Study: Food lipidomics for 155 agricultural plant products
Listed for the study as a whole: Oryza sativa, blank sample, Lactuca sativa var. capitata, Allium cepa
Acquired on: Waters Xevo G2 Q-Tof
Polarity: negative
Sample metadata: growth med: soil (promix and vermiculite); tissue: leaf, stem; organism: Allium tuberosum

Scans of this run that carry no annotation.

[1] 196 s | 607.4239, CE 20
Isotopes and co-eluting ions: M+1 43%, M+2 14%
515.4482 : 100

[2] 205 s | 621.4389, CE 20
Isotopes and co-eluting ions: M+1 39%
440.2180 : 100

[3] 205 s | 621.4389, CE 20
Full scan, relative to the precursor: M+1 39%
137.0582 : 100

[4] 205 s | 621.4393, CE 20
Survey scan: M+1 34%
611.4350 : 100

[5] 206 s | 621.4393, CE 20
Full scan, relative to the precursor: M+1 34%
324.7077 : 100

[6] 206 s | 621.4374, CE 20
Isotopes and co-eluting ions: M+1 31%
575.4084 : 100

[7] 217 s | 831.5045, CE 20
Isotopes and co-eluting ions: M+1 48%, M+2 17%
222.9984 : 13
241.0231 : 14
255.2343 : 24
259.0190 : 9
277.2227 : 46
279.2281 : 6
391.2261 : 6
392.2515 : 6
421.7776 : 6
495.6002 : 6
554.2788 : 6
735.1569 : 6
752.5013 : 16
753.4453 : 11
754.4760 : 9
784.4904 : 23
785.4975 : 97
831.5110 : 100

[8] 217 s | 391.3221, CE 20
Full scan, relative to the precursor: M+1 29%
107.0486 : 1
124.0193 : 2
137.0183 : 1
137.0418 : 1
138.0307 : 27
139.0364 : 3
151.0330 : 1
165.0687 : 1
299.2549 : 1
347.3228 : 1
351.1791 : 1
362.2959 : 3
362.3235 : 2
363.3153 : 2
374.3356 : 1
389.3452 : 1
389.4539 : 2
391.3222 : 100

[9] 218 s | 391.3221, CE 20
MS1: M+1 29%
109.0353 : 1
110.0353 : 1
121.0325 : 2
124.0206 : 2
137.0246 : 2
138.0300 : 29
139.0382 : 7
151.0295 : 2
186.0787 : 1
221.1230 : 1
262.2122 : 1
285.0672 : 1
287.7373 : 1
317.2901 : 1
345.3094 : 1
362.3168 : 4
363.3100 : 1
391.3229 : 100

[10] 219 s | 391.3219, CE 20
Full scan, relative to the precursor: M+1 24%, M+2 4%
106.0324 : 1
106.0382 : 2
109.0305 : 3
123.0124 : 1
137.0197 : 1
137.0308 : 2
138.0249 : 8
138.0386 : 12
139.0367 : 4
140.0336 : 1
255.2315 : 2
318.3364 : 1
362.1503 : 1
362.3181 : 2
363.3105 : 1
363.3370 : 1
374.3560 : 2
391.3234 : 100

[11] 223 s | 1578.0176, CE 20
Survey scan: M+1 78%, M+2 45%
391.2353 : 1
833.5197 : 100
834.5258 : 31
835.5143 : 2

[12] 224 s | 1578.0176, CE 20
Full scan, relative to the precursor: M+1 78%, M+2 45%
241.0096 : 1
553.2797 : 2
833.5182 : 100
834.5225 : 37
834.7493 : 1
834.9168 : 3

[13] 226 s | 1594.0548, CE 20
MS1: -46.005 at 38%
277.2177 : 30
278.2165 : 8
513.3195 : 5
773.5261 : 15
773.7272 : 11
774.5429 : 6
819.5342 : 100
820.5310 : 25
1296.9220 : 3
1317.6061 : 4
1352.1084 : 4
1419.5833 : 7
1481.4568 : 6
1493.7014 : 4
1541.8330 : 3
1543.7266 : 5
1548.0028 : 4
1578.5044 : 4

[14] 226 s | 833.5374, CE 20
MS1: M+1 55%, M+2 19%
152.9934 : 17
223.0005 : 5
241.0177 : 13
255.2292 : 51
256.0699 : 10
256.2335 : 14
277.2169 : 100
278.2216 : 21
279.2366 : 34
297.0374 : 6
373.0842 : 4
392.2270 : 4
455.0034 : 3
553.2749 : 5
553.3629 : 4
554.2922 : 8
554.4681 : 8
579.2913 : 4

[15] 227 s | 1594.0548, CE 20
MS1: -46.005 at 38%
277.2105 : 59
277.2279 : 22
278.2241 : 8
513.3190 : 27
514.3454 : 3
766.5377 : 3
773.5226 : 28
774.5182 : 17
818.5245 : 2
819.5237 : 100
820.5074 : 36
846.5583 : 2
1305.1475 : 2
1548.0479 : 11

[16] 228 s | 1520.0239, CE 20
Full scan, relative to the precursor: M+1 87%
255.2238 : 2
464.0356 : 2
733.6232 : 2
743.4816 : 1
745.4991 : 100
745.6171 : 1
746.5067 : 29
747.4973 : 3
749.1767 : 1

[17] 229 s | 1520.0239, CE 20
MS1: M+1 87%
255.2342 : 1
279.2331 : 3
466.2729 : 1
745.5025 : 100
746.5023 : 43
747.5262 : 3
816.1400 : 1
1518.1067 : 1

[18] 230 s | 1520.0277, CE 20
641.8395 : 1
739.5356 : 6
744.4847 : 2
745.4911 : 100
746.5041 : 20
747.4858 : 2
774.4849 : 3
776.6750 : 3

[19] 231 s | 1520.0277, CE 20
720.4896 : 12
745.5121 : 100
746.5007 : 27
748.5325 : 10
771.5230 : 18
772.5171 : 28
796.5304 : 9

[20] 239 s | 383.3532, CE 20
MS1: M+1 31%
335.3189 : 2
335.3428 : 3
337.3394 : 60
338.3411 : 13
381.3307 : 3
383.3579 : 100

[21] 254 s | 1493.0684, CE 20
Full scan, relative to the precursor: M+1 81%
254.7836 : 2
279.2304 : 9
366.1487 : 2
699.4687 : 1
714.5113 : 100
714.6838 : 2
715.5170 : 39
719.1857 : 1

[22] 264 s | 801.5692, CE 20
224.0637 : 4
226.0756 : 2
236.0780 : 3
255.2305 : 47
256.2375 : 16
257.2398 : 2
277.2262 : 6
279.2325 : 100
280.2294 : 18
280.3182 : 1
281.2473 : 9
439.1992 : 2
480.2998 : 2
740.5084 : 2
741.5073 : 3
742.5422 : 39
743.5554 : 12
744.5430 : 8

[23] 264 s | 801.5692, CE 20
168.0475 : 6
224.0741 : 6
255.2341 : 78
256.2294 : 15
257.2370 : 18
277.2225 : 7
279.2298 : 100
280.2371 : 24
281.2432 : 30
281.2618 : 9
410.2462 : 4
410.3904 : 4
462.3013 : 6
516.4629 : 4
742.5311 : 58
743.5293 : 31
743.5807 : 7
744.5653 : 10

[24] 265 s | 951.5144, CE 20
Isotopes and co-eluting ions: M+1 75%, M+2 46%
497.1815 : 3
540.1694 : 21
541.1688 : 11
542.1702 : 4
551.1943 : 2
553.1753 : 5
554.1807 : 16
555.1895 : 44
556.1923 : 19
557.1937 : 8
626.2050 : 11
627.2126 : 9
628.2161 : 6
629.2171 : 3
905.5095 : 11
906.5078 : 6
907.5147 : 4
951.5154 : 100

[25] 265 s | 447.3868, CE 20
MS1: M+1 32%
106.0459 : 1
137.0302 : 1
138.0308 : 20
139.0329 : 4
139.0421 : 5
150.0295 : 1
151.0326 : 1
194.0783 : 1
393.9783 : 2
418.3817 : 1
447.3842 : 100

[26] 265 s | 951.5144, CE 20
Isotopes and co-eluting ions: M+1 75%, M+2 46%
497.1872 : 2
540.1670 : 20
541.1696 : 10
542.1657 : 4
551.2003 : 3
553.1776 : 4
554.1823 : 14
555.1902 : 42
556.1964 : 19
557.1937 : 8
626.2072 : 9
627.2124 : 8
628.2165 : 6
905.5123 : 10
906.5123 : 8
907.5163 : 5
908.5244 : 2
951.5184 : 100

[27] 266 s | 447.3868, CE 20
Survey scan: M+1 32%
124.0137 : 10
126.0214 : 8
138.0303 : 100
139.0310 : 4
151.0436 : 4
378.3732 : 4
414.3587 : 6
436.2942 : 5

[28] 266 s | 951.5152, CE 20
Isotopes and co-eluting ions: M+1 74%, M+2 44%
497.1808 : 2
540.1666 : 19
541.1696 : 9
542.1650 : 4
551.1902 : 3
553.1752 : 4
554.1813 : 15
555.1884 : 43
556.1902 : 19
557.1910 : 7
626.2021 : 9
627.2113 : 11
628.2079 : 5
629.2151 : 2
905.5078 : 10
906.5136 : 8
907.5175 : 5
951.5147 : 100

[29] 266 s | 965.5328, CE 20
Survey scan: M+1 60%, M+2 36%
495.1759 : 4
497.1942 : 4
498.1514 : 5
540.1638 : 13
541.1727 : 7
542.1539 : 3
554.1866 : 18
554.3333 : 4
555.1860 : 32
556.1900 : 21
557.1906 : 5
594.1744 : 3
626.2064 : 13
627.2060 : 6
628.2068 : 6
905.5114 : 13
906.5178 : 4
965.5375 : 100

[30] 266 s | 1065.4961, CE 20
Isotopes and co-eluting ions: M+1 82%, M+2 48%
100.9327 : 20
102.9361 : 8
158.9777 : 100
159.9770 : 7
554.2255 : 8
556.1863 : 8
607.1099 : 7
635.1349 : 24
661.0945 : 7
662.1022 : 13
663.1357 : 7
710.1417 : 19
711.1315 : 30
712.1432 : 19
989.4437 : 32
1007.4853 : 21
1009.4591 : 23
1065.4908 : 61

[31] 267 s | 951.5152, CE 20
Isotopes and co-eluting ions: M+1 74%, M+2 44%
497.1815 : 2
540.1664 : 17
541.1699 : 9
542.1683 : 3
551.1888 : 3
552.1966 : 2
553.1749 : 4
554.1819 : 14
555.1885 : 39
556.1920 : 18
557.1918 : 7
626.2021 : 9
627.2073 : 9
628.2112 : 6
905.5103 : 10
906.5137 : 8
907.5132 : 5
951.5136 : 100

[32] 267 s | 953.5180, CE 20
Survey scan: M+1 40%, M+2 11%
540.1638 : 20
541.1700 : 20
542.1675 : 10
554.1821 : 15
555.1896 : 45
556.1914 : 40
557.1920 : 22
558.1931 : 6
626.2043 : 8
627.2045 : 13
628.2085 : 11
629.2153 : 7
905.5079 : 5
906.5148 : 14
907.5074 : 11
908.5206 : 6
951.5156 : 56
953.5181 : 100

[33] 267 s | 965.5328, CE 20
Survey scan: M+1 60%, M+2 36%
489.6955 : 2
495.1756 : 2
497.1819 : 3
498.1915 : 4
540.1661 : 17
541.1686 : 7
553.1610 : 4
554.1859 : 13
555.1890 : 38
556.1958 : 19
557.1958 : 7
569.3123 : 3
595.1842 : 2
626.2156 : 11
627.2147 : 14
905.5261 : 8
906.5267 : 4
965.5344 : 100

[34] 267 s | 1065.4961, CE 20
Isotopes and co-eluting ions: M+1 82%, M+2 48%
100.9279 : 46
100.9374 : 22
158.9747 : 100
417.1287 : 6
554.1943 : 14
555.2021 : 12
556.1879 : 6
635.1317 : 9
711.1380 : 60
712.1300 : 34
712.1758 : 11
713.1594 : 13
729.1528 : 11
886.4241 : 12
964.4857 : 10
990.4218 : 6
1008.4362 : 13
1065.5074 : 41

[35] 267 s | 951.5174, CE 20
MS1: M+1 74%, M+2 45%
497.1827 : 2
540.1671 : 19
541.1718 : 9
542.1701 : 4
551.1948 : 3
553.1758 : 4
554.1824 : 15
555.1907 : 41
556.1925 : 20
557.1940 : 8
626.2047 : 9
627.2116 : 10
628.2135 : 6
629.2131 : 2
905.5126 : 11
906.5101 : 8
907.5181 : 6
951.5176 : 100

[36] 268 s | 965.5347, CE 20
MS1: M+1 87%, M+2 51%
482.1353 : 4
496.1576 : 5
540.1634 : 31
541.1729 : 11
551.1855 : 3
554.1798 : 19
555.1913 : 27
556.1932 : 14
557.2015 : 4
568.1789 : 3
626.2076 : 6
627.2042 : 6
628.2345 : 2
905.5121 : 9
906.5164 : 8
907.5107 : 5
948.6620 : 3
965.5283 : 100

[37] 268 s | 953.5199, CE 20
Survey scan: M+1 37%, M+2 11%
540.1672 : 23
541.1704 : 20
542.1671 : 12
554.1825 : 15
555.1874 : 43
556.1921 : 41
557.1898 : 22
558.1923 : 7
626.2054 : 8
627.2067 : 14
628.2131 : 11
629.2145 : 6
905.5068 : 6
906.5142 : 13
907.5139 : 10
908.5178 : 6
951.5147 : 54
953.5204 : 100

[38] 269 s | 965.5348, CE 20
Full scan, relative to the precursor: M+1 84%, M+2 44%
483.1596 : 3
496.1710 : 3
540.1639 : 17
541.1611 : 7
542.1732 : 13
550.1858 : 3
554.1356 : 4
554.1793 : 19
555.1892 : 25
556.1906 : 17
557.1973 : 5
570.1627 : 4
626.1973 : 13
627.1875 : 4
630.6344 : 3
905.5067 : 3
948.1183 : 2
965.5309 : 100

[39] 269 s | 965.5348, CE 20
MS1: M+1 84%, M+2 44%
482.1707 : 4
497.1737 : 6
499.8766 : 4
540.1710 : 19
542.1932 : 3
550.1243 : 4
551.1796 : 3
554.1888 : 17
555.1903 : 34
556.1970 : 20
557.1951 : 10
583.1897 : 5
626.2078 : 6
627.2067 : 5
628.2175 : 11
905.5379 : 7
906.5145 : 10
965.5280 : 100

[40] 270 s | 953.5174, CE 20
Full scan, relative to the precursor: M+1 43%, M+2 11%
540.1655 : 20
541.1690 : 18
542.1682 : 11
554.1824 : 15
555.1893 : 43
556.1900 : 40
557.1915 : 21
558.2000 : 6
626.2054 : 9
627.2115 : 12
628.2086 : 11
629.2172 : 6
905.5214 : 5
906.5082 : 13
907.5123 : 9
908.5225 : 5
951.5153 : 53
953.5157 : 100

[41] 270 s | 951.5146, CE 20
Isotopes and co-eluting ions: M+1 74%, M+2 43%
497.1836 : 2
540.1663 : 17
541.1669 : 7
542.1686 : 3
550.1948 : 2
553.1749 : 3
554.1827 : 15
555.1878 : 38
556.1924 : 18
557.1951 : 8
626.1990 : 8
627.2119 : 9
628.2113 : 6
905.5074 : 10
906.5038 : 7
907.5172 : 6
908.5122 : 2
951.5161 : 100

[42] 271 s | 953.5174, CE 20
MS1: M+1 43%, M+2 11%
540.1644 : 17
541.1690 : 15
542.1674 : 8
554.1841 : 10
555.1876 : 34
556.1935 : 29
557.1901 : 15
558.1935 : 4
626.2031 : 6
627.2104 : 11
628.2120 : 8
629.2153 : 4
905.5079 : 4
906.5125 : 11
907.5112 : 8
908.5219 : 4
951.5173 : 54
953.5168 : 100

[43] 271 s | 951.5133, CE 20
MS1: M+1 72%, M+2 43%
540.1671 : 19
541.1709 : 8
542.1762 : 3
551.1950 : 2
552.1985 : 2
553.1818 : 3
554.1842 : 12
555.1910 : 45
556.1913 : 20
557.1948 : 6
626.2047 : 10
627.2170 : 9
628.2130 : 6
629.2120 : 2
905.5117 : 10
906.5129 : 8
907.5157 : 5
951.5154 : 100

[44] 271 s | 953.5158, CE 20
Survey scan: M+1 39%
540.1663 : 16
541.1692 : 16
542.1683 : 10
554.1824 : 13
555.1893 : 37
556.1912 : 33
557.1931 : 18
558.1851 : 4
626.2062 : 7
627.2059 : 13
628.2108 : 11
629.2140 : 5
905.5062 : 5
906.5131 : 10
907.5181 : 10
908.5145 : 5
951.5135 : 51
953.5176 : 100

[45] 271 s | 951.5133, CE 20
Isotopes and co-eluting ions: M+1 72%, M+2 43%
497.1865 : 2
540.1630 : 17
541.1703 : 8
542.1724 : 3
551.1982 : 2
553.1778 : 3
554.1788 : 10
555.1884 : 32
556.1906 : 19
557.1913 : 7
626.2003 : 10
627.2073 : 7
628.2123 : 5
629.2169 : 2
905.5127 : 10
906.5145 : 7
907.5149 : 6
951.5154 : 100

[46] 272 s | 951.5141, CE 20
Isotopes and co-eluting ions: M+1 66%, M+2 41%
482.1596 : 2
540.1693 : 16
541.1755 : 6
542.1707 : 2
551.1997 : 2
553.1733 : 3
554.1827 : 14
555.1896 : 36
556.1901 : 16
557.1910 : 9
569.2166 : 3
626.2031 : 9
627.2081 : 11
628.2117 : 5
905.5097 : 10
906.5083 : 7
907.5118 : 5
951.5172 : 100

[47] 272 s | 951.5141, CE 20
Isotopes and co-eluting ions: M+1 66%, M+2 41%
539.2131 : 4
540.1677 : 18
541.1697 : 12
542.1882 : 4
553.1752 : 3
554.1850 : 13
555.1951 : 40
556.1892 : 20
557.1981 : 4
626.2090 : 9
627.2031 : 10
628.2271 : 10
629.2109 : 4
905.5185 : 8
906.5140 : 10
907.4671 : 3
907.5267 : 5
951.5197 : 100

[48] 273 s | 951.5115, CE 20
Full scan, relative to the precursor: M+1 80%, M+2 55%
540.1553 : 11
540.1787 : 4
541.1547 : 6
541.1890 : 3
550.1807 : 3
553.1877 : 3
554.1813 : 11
555.1946 : 49
556.1891 : 14
557.1910 : 7
626.2009 : 9
627.2158 : 6
628.2262 : 3
905.4986 : 6
906.5214 : 3
907.5041 : 8
908.5053 : 2
951.5139 : 100

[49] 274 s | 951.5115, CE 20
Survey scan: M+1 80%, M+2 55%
497.1717 : 3
540.1719 : 17
541.1693 : 4
542.1956 : 3
550.1645 : 2
551.1700 : 2
553.2055 : 4
554.1833 : 14
555.1678 : 23
555.1974 : 22
556.2017 : 16
614.1800 : 5
626.2326 : 5
627.2102 : 6
628.2075 : 5
905.5132 : 4
906.5280 : 5
951.5168 : 100

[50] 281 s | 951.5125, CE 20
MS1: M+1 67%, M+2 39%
540.1649 : 15
541.1606 : 4
542.1768 : 3
553.1602 : 3
554.1786 : 15
555.1883 : 41
556.1825 : 15
556.2267 : 3
557.1968 : 5
569.2071 : 2
626.2220 : 8
627.2133 : 5
628.2100 : 11
905.5226 : 4
906.5053 : 6
907.5134 : 7
908.5337 : 2
951.5167 : 100

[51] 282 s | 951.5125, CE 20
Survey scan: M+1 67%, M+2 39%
540.1719 : 24
540.2935 : 3
541.1705 : 6
550.1992 : 4
553.1727 : 4
554.1788 : 16
555.1895 : 41
556.1943 : 26
557.1969 : 7
594.1822 : 2
626.2125 : 11
627.2056 : 8
628.2253 : 8
629.2245 : 5
905.5156 : 8
906.5303 : 4
907.5105 : 3
951.5112 : 100

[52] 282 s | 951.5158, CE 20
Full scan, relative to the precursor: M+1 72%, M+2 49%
540.1701 : 16
541.1718 : 8
542.1641 : 4
551.1955 : 3
553.1691 : 2
554.1882 : 15
555.1899 : 40
555.2731 : 2
556.1903 : 19
557.1882 : 10
626.2001 : 7
626.2276 : 3
627.2097 : 11
628.2237 : 5
905.4983 : 8
906.5187 : 6
907.5216 : 8
951.5124 : 100

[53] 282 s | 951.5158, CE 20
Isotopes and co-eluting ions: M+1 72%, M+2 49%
540.1680 : 25
541.1370 : 4
541.1725 : 8
542.1713 : 4
553.1821 : 4
554.1888 : 14
555.1874 : 45
556.1909 : 17
557.1913 : 11
569.1967 : 4
626.2065 : 6
627.2110 : 9
628.2192 : 5
629.2315 : 3
905.5010 : 9
906.4988 : 5
907.5040 : 4
951.5137 : 100

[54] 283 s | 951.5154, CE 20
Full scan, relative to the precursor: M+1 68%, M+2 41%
540.1669 : 18
541.1716 : 8
541.1975 : 3
542.1686 : 5
554.1828 : 15
555.1908 : 41
556.1911 : 18
557.1827 : 9
594.1631 : 3
626.2017 : 12
627.2038 : 11
628.2081 : 4
629.2127 : 5
891.5042 : 2
905.5174 : 7
906.5165 : 8
907.5007 : 5
951.5144 : 100

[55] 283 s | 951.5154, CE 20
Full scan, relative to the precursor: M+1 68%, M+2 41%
540.1657 : 17
541.1700 : 11
542.1682 : 4
554.1823 : 9
555.1891 : 43
556.1954 : 21
557.1980 : 7
569.1983 : 2
570.2090 : 3
626.1982 : 10
627.2101 : 10
628.2132 : 4
905.4987 : 8
906.4758 : 3
906.5266 : 4
907.5203 : 4
917.3809 : 3
951.5135 : 100

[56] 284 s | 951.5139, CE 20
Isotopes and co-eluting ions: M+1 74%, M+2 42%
482.1942 : 3
540.1675 : 18
541.1742 : 7
552.2000 : 2
553.1641 : 2
554.1851 : 14
555.1869 : 43
556.1866 : 20
557.2012 : 4
626.1957 : 8
627.2181 : 9
628.2136 : 4
905.4828 : 4
905.5338 : 4
906.4877 : 3
906.5239 : 7
907.5084 : 3
951.5124 : 100

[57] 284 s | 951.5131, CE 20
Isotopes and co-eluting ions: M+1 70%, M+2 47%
523.1771 : 5
540.1688 : 15
541.1602 : 9
542.1752 : 3
554.1829 : 15
554.5583 : 2
555.1914 : 40
556.1882 : 18
557.1954 : 8
569.8696 : 2
611.2100 : 2
626.2003 : 10
627.1997 : 6
628.2136 : 9
905.5032 : 6
906.5148 : 9
907.5422 : 3
951.5123 : 100

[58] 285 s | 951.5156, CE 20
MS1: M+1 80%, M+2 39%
540.1655 : 18
541.1722 : 9
542.1753 : 5
551.1828 : 6
554.1853 : 14
555.1958 : 33
556.1934 : 20
557.1774 : 4
570.2163 : 4
626.2112 : 11
627.1981 : 5
628.2209 : 6
890.5554 : 3
905.5131 : 12
906.5097 : 9
907.5120 : 3
908.5328 : 3
951.5146 : 100

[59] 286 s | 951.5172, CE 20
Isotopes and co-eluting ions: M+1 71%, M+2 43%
339.7501 : 3
496.1762 : 3
540.1663 : 8
541.1662 : 11
542.1801 : 8
553.2028 : 3
554.1857 : 11
555.1898 : 37
555.2368 : 6
556.1809 : 20
556.2051 : 8
570.2230 : 3
626.2079 : 9
627.2077 : 4
628.2201 : 3
905.4973 : 9
906.5059 : 5
951.5146 : 100

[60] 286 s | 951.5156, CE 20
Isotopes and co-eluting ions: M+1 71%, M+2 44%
526.1718 : 2
540.1606 : 12
541.1755 : 8
542.1636 : 5
554.1684 : 28
554.9764 : 3
555.1903 : 35
556.1878 : 16
557.1960 : 6
595.1923 : 2
626.2042 : 4
627.2158 : 12
628.1803 : 7
628.2191 : 6
890.4675 : 4
905.5233 : 5
907.5229 : 9
951.5144 : 100

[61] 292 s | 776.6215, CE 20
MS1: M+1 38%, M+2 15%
109.1025 : 5
110.9858 : 48
111.9889 : 2
116.8718 : 1
124.0406 : 1
163.8127 : 2
164.0804 : 2
165.0896 : 2
175.0373 : 3
180.8407 : 2
180.8997 : 2
399.7060 : 1
410.2671 : 2
466.1548 : 2
773.4409 : 1
774.6321 : 1
776.6297 : 100

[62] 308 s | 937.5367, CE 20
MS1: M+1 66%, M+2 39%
509.2016 : 2
510.1898 : 2
526.1911 : 11
527.1885 : 4
539.2030 : 2
540.1492 : 3
540.2015 : 15
541.2094 : 54
542.2181 : 18
543.2115 : 4
612.2170 : 5
613.2394 : 8
891.5173 : 3
891.5608 : 4
892.4830 : 2
892.5515 : 3
893.5236 : 3
937.5364 : 100

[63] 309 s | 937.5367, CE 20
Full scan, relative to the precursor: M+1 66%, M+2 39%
220.7693 : 2
494.7570 : 3
509.1827 : 2
526.1901 : 11
527.1665 : 9
528.1924 : 5
539.1752 : 2
540.2076 : 5
541.2153 : 36
542.2213 : 15
543.2151 : 6
554.2693 : 4
613.2219 : 7
615.2385 : 2
891.5404 : 9
892.5182 : 4
893.5303 : 3
937.5391 : 100

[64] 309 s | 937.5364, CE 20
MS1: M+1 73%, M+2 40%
483.2036 : 2
526.1918 : 14
527.1942 : 6
528.1917 : 2
537.2132 : 2
540.2013 : 6
541.2111 : 27
542.2139 : 15
543.2089 : 6
559.1384 : 1
580.1874 : 3
612.2283 : 5
613.2333 : 5
614.2301 : 4
891.5214 : 8
892.5341 : 7
893.5309 : 2
937.5325 : 100

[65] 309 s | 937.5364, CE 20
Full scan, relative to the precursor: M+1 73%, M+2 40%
468.1778 : 2
526.1874 : 16
527.1890 : 6
528.1947 : 4
537.2144 : 2
539.2025 : 2
540.2029 : 6
541.2126 : 34
542.2161 : 19
543.2111 : 4
612.2233 : 6
613.2280 : 4
614.2298 : 1
615.2348 : 1
891.5314 : 8
892.5303 : 6
893.5214 : 3
937.5338 : 100

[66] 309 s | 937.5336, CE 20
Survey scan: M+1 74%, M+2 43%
526.1877 : 14
527.1893 : 6
528.1954 : 3
539.1940 : 2
540.2047 : 7
541.2098 : 32
542.2106 : 15
543.2120 : 6
563.1833 : 1
612.2239 : 5
613.2262 : 7
614.2026 : 1
614.2300 : 4
615.2519 : 1
891.5267 : 8
892.5349 : 5
893.5354 : 3
937.5380 : 100

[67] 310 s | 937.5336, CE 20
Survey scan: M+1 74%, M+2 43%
526.1868 : 14
527.1926 : 6
528.1943 : 3
537.2234 : 1
539.2052 : 2
540.2037 : 6
541.2088 : 28
542.2158 : 15
543.2134 : 5
595.2165 : 1
612.2243 : 5
613.2283 : 6
614.2325 : 3
615.2255 : 1
891.5281 : 8
892.5317 : 6
893.5490 : 2
937.5358 : 100

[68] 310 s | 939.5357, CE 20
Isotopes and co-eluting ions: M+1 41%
526.1816 : 17
527.1873 : 11
528.1838 : 5
539.2057 : 3
540.2062 : 7
541.2077 : 32
542.2140 : 32
543.2120 : 18
544.2137 : 5
612.2242 : 5
613.2292 : 8
614.2351 : 7
891.5355 : 4
892.5329 : 11
893.5411 : 7
894.5291 : 3
937.5348 : 52
939.5387 : 100

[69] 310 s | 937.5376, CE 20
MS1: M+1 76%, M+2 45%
483.2069 : 1
526.1876 : 15
527.1898 : 6
528.1874 : 3
537.2166 : 1
539.2006 : 1
540.2037 : 8
541.2103 : 32
542.2157 : 16
543.2111 : 7
595.2220 : 1
612.2272 : 7
613.2285 : 6
614.2369 : 4
891.5256 : 9
892.5327 : 6
893.5294 : 5
937.5358 : 100

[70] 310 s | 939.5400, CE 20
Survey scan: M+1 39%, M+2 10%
526.1899 : 11
527.1902 : 12
528.1909 : 6
540.2022 : 7
541.2122 : 30
542.2152 : 31
543.2112 : 17
544.2167 : 5
612.2205 : 4
613.2237 : 7
614.2306 : 7
615.2310 : 3
891.5404 : 4
892.5372 : 11
893.5342 : 7
894.5397 : 4
937.5360 : 46
939.5371 : 100

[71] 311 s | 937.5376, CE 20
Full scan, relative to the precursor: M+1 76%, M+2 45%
483.2059 : 1
526.1880 : 14
527.1911 : 6
528.1937 : 3
536.2110 : 1
537.2155 : 2
539.1986 : 2
540.2010 : 7
541.2089 : 30
542.2133 : 14
543.2110 : 6
612.2271 : 6
613.2302 : 6
614.2332 : 3
891.5262 : 8
892.5297 : 7
893.5353 : 5
937.5331 : 100

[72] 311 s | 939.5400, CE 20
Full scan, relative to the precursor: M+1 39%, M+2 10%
526.1882 : 13
527.1891 : 13
528.1924 : 8
540.2012 : 6
541.2112 : 32
542.2126 : 29
543.2100 : 18
544.2090 : 5
612.2255 : 4
613.2257 : 8
614.2346 : 7
615.2367 : 4
891.5312 : 4
892.5306 : 12
893.5284 : 8
894.5403 : 3
937.5346 : 45
939.5383 : 100

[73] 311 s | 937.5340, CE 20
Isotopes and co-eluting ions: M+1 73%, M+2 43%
483.2073 : 1
509.1909 : 1
526.1863 : 14
527.1901 : 7
528.1914 : 3
537.2143 : 2
539.1968 : 2
540.2046 : 7
541.2108 : 31
542.2114 : 15
543.2135 : 5
612.2264 : 6
613.2290 : 6
614.2283 : 3
891.5279 : 8
892.5315 : 6
893.5345 : 4
937.5342 : 100

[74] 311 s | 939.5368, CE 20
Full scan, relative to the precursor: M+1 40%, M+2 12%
526.1865 : 15
527.1910 : 14
528.1902 : 8
539.2079 : 3
540.2017 : 8
541.2086 : 32
542.2122 : 31
543.2117 : 16
544.2175 : 5
612.2253 : 4
613.2289 : 9
614.2242 : 9
891.5297 : 5
892.5303 : 12
893.5371 : 9
894.5358 : 4
937.5336 : 54
939.5372 : 100
